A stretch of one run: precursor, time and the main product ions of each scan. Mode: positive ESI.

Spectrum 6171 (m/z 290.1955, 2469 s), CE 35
++++, above 50% of base peak: 168.1020
+++, 15-50%: 227.1976 272.0296 272.9158
++, 4-15%: 244.8540 249.0408
+, below 4%: 177.0826 240.9733 248.0906 261.7477

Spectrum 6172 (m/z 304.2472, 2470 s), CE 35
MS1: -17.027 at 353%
++++, above 50% of base peak: 241.1755 262.7454 286.3129 287.1182
+++, 15-50%: 259.1418 269.0485
++, 4-15%: 182.8869 185.2020 199.2194 258.2394

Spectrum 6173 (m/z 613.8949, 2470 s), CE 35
++++, above 50% of base peak: 357.1732 550.5772 575.7407
+++, 15-50%: 356.0232 371.9977 484.1071 485.0208 524.8513 551.3942 595.7554

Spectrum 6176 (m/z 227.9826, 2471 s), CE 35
++++, above 50% of base peak: 186.8939
++, 4-15%: 209.0741 210.0996
+, below 4%: 108.9221 156.1442 169.0407 170.2048 191.1338 200.1933 211.0680

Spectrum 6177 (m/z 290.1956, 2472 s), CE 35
++++, above 50% of base peak: 168.1251
+++, 15-50%: 226.9880 272.1704 273.0106
++, 4-15%: 172.1167 233.9565 243.9949 245.0425 254.0895 255.1326

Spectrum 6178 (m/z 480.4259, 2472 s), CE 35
++++, above 50% of base peak: 462.7500
+++, 15-50%: 175.0035 199.1637 400.2910 444.1430 455.3390 470.8553
++, 4-15%: 193.0056 392.0131 434.0759

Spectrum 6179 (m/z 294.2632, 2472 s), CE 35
++++, above 50% of base peak: 249.0689
++, 4-15%: 231.1841 252.8309 276.0555 276.9989
+, below 4%: 233.2375 235.1050 258.2492 259.0906 286.9194

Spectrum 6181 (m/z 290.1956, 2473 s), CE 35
++++, above 50% of base peak: 168.0042
+++, 15-50%: 227.0404 272.1541 272.9757
++, 4-15%: 215.0811 244.1987 254.8396
+, below 4%: 244.9277 246.9992 270.1535

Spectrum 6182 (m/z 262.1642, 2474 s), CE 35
++++, above 50% of base peak: 245.0693
+++, 15-50%: 206.0609 221.0717 227.0726 244.1467
++, 4-15%: 115.8584 156.1445 160.1279 209.2377 216.1204

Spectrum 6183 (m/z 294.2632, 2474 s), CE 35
++++, above 50% of base peak: 249.0491
++, 4-15%: 173.0915 276.1092
+, below 4%: 230.8317 236.2280 253.0278 259.0319 276.9851

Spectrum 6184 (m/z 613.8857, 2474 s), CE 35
++++, above 50% of base peak: 224.1146 355.1768 358.9222 502.0417 528.0219 585.5755
+++, 15-50%: 282.3269 419.2081 465.2078 555.2297

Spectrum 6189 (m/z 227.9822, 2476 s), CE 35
++++, above 50% of base peak: 186.9004
++, 4-15%: 169.1020 170.0586 209.2085 210.0391
+, below 4%: 121.0671 123.0967 171.0652 191.0719 193.1177

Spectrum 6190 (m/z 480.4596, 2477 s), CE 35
++++, above 50% of base peak: 462.0653
+++, 15-50%: 204.7729 267.0066 287.9969 392.1512 434.0077 456.7317 457.9126 463.5484
++, 4-15%: 438.7985

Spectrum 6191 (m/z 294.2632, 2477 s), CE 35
++++, above 50% of base peak: 249.0419
++, 4-15%: 253.0234 276.2271
+, below 4%: 172.9315 231.2275 234.7330 258.2331 277.2484

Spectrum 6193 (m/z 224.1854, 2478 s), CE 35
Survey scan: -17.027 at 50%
++++, above 50% of base peak: 182.9049 207.1125
++, 4-15%: 206.2180 208.0600
+, below 4%: 154.1250 164.9813 174.1155 178.0210 180.0327 200.7706

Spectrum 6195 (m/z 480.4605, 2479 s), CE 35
++++, above 50% of base peak: 236.1244 419.9772 424.9536 462.0445 462.8160 472.0066
+++, 15-50%: 334.8443 366.2874 421.3705 438.9319

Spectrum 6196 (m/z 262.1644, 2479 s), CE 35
++++, above 50% of base peak: 244.1806 245.0195
+++, 15-50%: 216.0122 220.8162 227.0168
++, 4-15%: 116.0173 231.9118 235.0433 239.1111 247.1904

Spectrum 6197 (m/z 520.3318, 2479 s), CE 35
++++, above 50% of base peak: 503.2894
++, 4-15%: 473.8517 502.2356
+, below 4%: 220.9925 255.1138 268.2078 397.3667 459.0435 484.6935 501.4017

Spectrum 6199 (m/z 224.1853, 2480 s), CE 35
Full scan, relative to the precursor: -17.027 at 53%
++++, above 50% of base peak: 182.9383 207.0380
++, 4-15%: 206.1684 208.1060
+, below 4%: 165.0123 178.1167 180.0514 194.0334 196.2411 209.9801

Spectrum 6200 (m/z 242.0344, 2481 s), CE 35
++++, above 50% of base peak: 200.8917
+++, 15-50%: 223.2309 224.1485
++, 4-15%: 109.0948 121.0635 199.2154 206.1375 211.2613 213.0542 225.0927

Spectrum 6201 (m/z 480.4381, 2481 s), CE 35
++++, above 50% of base peak: 421.2284 445.1912 461.9629 463.0492
+++, 15-50%: 203.1793 276.1701 323.9785 372.3925 381.3926 409.3002

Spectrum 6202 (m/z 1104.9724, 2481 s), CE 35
++++, above 50% of base peak: 1006.0753

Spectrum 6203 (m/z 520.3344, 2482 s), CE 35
++++, above 50% of base peak: 503.3431
+, below 4%: 352.9938 354.0253 371.2577 385.0841 443.3329 473.4078 475.9116 479.1959 492.1129

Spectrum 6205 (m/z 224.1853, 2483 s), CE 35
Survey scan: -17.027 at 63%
++++, above 50% of base peak: 182.8903 207.0984
++, 4-15%: 206.0379 208.1327
+, below 4%: 173.0437 178.0213 180.0124 200.9178 209.9500

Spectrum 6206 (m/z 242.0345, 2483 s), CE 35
++++, above 50% of base peak: 200.7898
+++, 15-50%: 223.0662 224.1516
++, 4-15%: 99.0742 121.1419 135.0617 149.1868 185.1786 196.9662 206.0948

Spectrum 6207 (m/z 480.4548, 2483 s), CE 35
++++, above 50% of base peak: 436.1396 444.6768 462.1035 463.0983
+++, 15-50%: 161.0073 206.9937 259.1592 290.2207 381.1710 439.3369

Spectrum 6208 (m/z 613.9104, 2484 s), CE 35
++++, above 50% of base peak: 516.6606 595.9921
+++, 15-50%: 309.2387 567.8141
++, 4-15%: 358.2181 391.0271 532.8649 585.4856

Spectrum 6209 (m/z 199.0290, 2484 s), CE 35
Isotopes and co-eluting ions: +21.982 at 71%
++++, above 50% of base peak: 68.9926 80.9712 82.9305 96.9098 106.9585 111.1454 121.0773 157.9250
+++, 15-50%: 94.9511 181.1369

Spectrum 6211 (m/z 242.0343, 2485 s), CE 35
++++, above 50% of base peak: 200.9316
+++, 15-50%: 224.0819
++, 4-15%: 94.9067 126.9709 157.0809 196.0664 206.2608 213.9696 225.0535
+, below 4%: 212.1069

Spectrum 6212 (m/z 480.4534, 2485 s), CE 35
++++, above 50% of base peak: 461.9236 463.1278
+++, 15-50%: 213.1817 295.0864 301.1891 377.2758 406.3893 438.9859 458.7884 465.2105

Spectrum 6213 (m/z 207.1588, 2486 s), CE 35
++++, above 50% of base peak: 150.9733
+++, 15-50%: 88.9991 133.0563 145.0379
++, 4-15%: 189.0368
+, below 4%: 100.8979 107.0377 118.9476 160.9545 162.9759

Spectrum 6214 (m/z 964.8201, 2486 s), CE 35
++++, above 50% of base peak: 943.0137 960.6057
+++, 15-50%: 921.7352

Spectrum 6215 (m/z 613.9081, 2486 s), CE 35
++++, above 50% of base peak: 337.7471
+++, 15-50%: 572.4401 578.1032 583.4439 595.4260 603.3241 611.3683
++, 4-15%: 521.8572 541.7507 550.4496

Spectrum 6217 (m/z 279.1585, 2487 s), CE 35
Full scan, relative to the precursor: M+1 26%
++++, above 50% of base peak: 204.8887
+++, 15-50%: 149.0234
++, 4-15%: 167.0145 243.2772 261.1701
+, below 4%: 200.9488 209.0125 233.1948 237.2939 264.1304

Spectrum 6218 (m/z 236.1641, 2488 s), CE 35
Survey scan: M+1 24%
++++, above 50% of base peak: 166.0359
++, 4-15%: 150.9442
+, below 4%: 180.1355 217.9343 221.1814

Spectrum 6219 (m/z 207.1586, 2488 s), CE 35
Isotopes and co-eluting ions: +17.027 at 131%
++++, above 50% of base peak: 132.9589 151.0889
+++, 15-50%: 88.9842 145.0601
++, 4-15%: 189.0658
+, below 4%: 83.0207 100.9875 107.0451 118.9947 162.8441

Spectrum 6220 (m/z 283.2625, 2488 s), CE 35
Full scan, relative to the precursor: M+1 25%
++++, above 50% of base peak: 265.2100
+++, 15-50%: 135.0126 247.2784
++, 4-15%: 95.0496 109.0300 149.1445 163.1981 236.9861 241.0972 241.9476

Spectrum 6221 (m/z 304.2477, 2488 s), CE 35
++++, above 50% of base peak: 262.8262
+++, 15-50%: 280.8330 287.1411
++, 4-15%: 183.0584 240.9962 259.0649 269.0100
+, below 4%: 219.0070 257.9028 263.9934

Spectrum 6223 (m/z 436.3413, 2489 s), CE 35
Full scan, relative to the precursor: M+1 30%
++++, above 50% of base peak: 391.1298
++, 4-15%: 149.0634 390.3699
+, below 4%: 260.2898 278.9481 382.9876 394.8658 400.9969 418.1394 419.2458

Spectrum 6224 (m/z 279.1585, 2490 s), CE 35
++++, above 50% of base peak: 204.8309
+++, 15-50%: 148.9518
++, 4-15%: 261.1598
+, below 4%: 167.0550 173.1078 221.1953 237.1701 237.8778 251.2468 264.1991

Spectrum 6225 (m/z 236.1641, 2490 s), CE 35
++++, above 50% of base peak: 166.0142
++, 4-15%: 151.0523
+, below 4%: 180.1865 221.2216

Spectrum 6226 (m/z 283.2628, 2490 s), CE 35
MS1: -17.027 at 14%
++++, above 50% of base peak: 265.2044
+++, 15-50%: 95.0563 149.0066 247.2071
++, 4-15%: 92.9687 109.0244 121.0410 134.9285 163.1735 242.0888

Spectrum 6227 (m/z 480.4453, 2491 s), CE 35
++++, above 50% of base peak: 382.0950 386.7649 391.3667 434.0087 435.2598 445.2197 451.7077 452.7119 459.4785 461.7421

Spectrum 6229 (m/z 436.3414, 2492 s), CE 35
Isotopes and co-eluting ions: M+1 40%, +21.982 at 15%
++++, above 50% of base peak: 390.9944
++, 4-15%: 148.9433 278.9961
+, below 4%: 166.9953 260.7559 373.4181 383.0221 399.8969 407.9536 417.9806

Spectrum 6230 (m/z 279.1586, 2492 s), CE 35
++++, above 50% of base peak: 204.8814
+++, 15-50%: 149.0297
++, 4-15%: 166.9481 261.1589
+, below 4%: 135.1499 164.9212 177.1703 221.2489 222.9999 238.0146

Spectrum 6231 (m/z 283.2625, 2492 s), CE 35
++++, above 50% of base peak: 265.2229
+++, 15-50%: 94.9515 109.0317 135.1141 247.3076
++, 4-15%: 121.0513 122.9065 149.0640 177.1757 237.1022

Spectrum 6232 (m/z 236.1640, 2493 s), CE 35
++++, above 50% of base peak: 165.9895
++, 4-15%: 151.0355
+, below 4%: 180.1268 221.1166

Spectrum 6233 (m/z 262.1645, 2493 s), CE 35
++++, above 50% of base peak: 244.1056 245.0037
+++, 15-50%: 226.9884
++, 4-15%: 190.1666 198.8205 200.0464 216.0231 216.7853 219.1293 233.9678

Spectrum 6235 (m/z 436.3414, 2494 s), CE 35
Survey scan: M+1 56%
++++, above 50% of base peak: 391.1410
+, below 4%: 134.8669 138.9920 148.9171 279.1638 331.2175 345.2675 394.8471 418.1898 419.0874

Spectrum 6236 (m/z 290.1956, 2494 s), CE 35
++++, above 50% of base peak: 227.0079 272.2322 273.1194
+++, 15-50%: 245.0215
++, 4-15%: 148.9010 168.9538 244.0479 249.0370 256.9154 281.2362

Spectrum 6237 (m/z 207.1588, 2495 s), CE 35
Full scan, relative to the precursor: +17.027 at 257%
++++, above 50% of base peak: 151.0603
+++, 15-50%: 88.9628 133.0450 145.0344
++, 4-15%: 189.0960
+, below 4%: 106.9720 137.0009 166.0278 179.0543 191.0917

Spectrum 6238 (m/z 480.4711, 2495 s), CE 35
++++, above 50% of base peak: 308.3641 333.9867 370.0095 399.2542 406.8017 462.1661 463.1868 464.4579
+++, 15-50%: 460.3252 478.2172

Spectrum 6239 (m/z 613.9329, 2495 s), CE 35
++++, above 50% of base peak: 596.0251
+++, 15-50%: 358.0927 525.0014 541.2332 581.6002

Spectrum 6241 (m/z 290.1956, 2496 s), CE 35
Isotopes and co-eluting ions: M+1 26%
++++, above 50% of base peak: 227.1627 272.0822 273.1022
+++, 15-50%: 226.2535 245.0580
++, 4-15%: 185.1681 213.1449 244.1499 247.0475 248.9786

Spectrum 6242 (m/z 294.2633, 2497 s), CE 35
++++, above 50% of base peak: 249.0750
++, 4-15%: 230.9838 276.1345
+, below 4%: 100.9873 235.1583 252.9570 277.1217

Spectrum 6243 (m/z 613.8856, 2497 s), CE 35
++++, above 50% of base peak: 577.8909 605.2659
+++, 15-50%: 327.3670 416.9662 451.0576 451.7618 461.6717 570.1650

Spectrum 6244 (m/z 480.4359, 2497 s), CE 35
++++, above 50% of base peak: 462.3994
+++, 15-50%: 210.9646 253.2746 322.3755 324.2601 330.0370 374.7913 392.1161 417.2195 463.4688

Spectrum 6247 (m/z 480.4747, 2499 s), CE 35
++++, above 50% of base peak: 461.9026
+++, 15-50%: 171.0749 319.0393 409.2337 420.7043 435.0634 443.8748 444.8107 452.1141 462.9388

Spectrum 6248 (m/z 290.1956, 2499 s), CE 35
++++, above 50% of base peak: 227.1870 272.0824 273.0122
+++, 15-50%: 244.9628
++, 4-15%: 189.9146 202.0058 249.1071 254.9617 258.8235 274.1999

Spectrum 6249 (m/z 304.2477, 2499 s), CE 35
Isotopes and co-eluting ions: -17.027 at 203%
++++, above 50% of base peak: 286.8255
+++, 15-50%: 241.1195 262.8750
++, 4-15%: 169.1358 258.2736 259.0090 269.1793
+, below 4%: 199.1976 280.0944 280.7942

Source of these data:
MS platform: LTQ-FT (Thermo Fisher Scientific)
Run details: blank or medium control
Title: LC-MS analysis of parsley
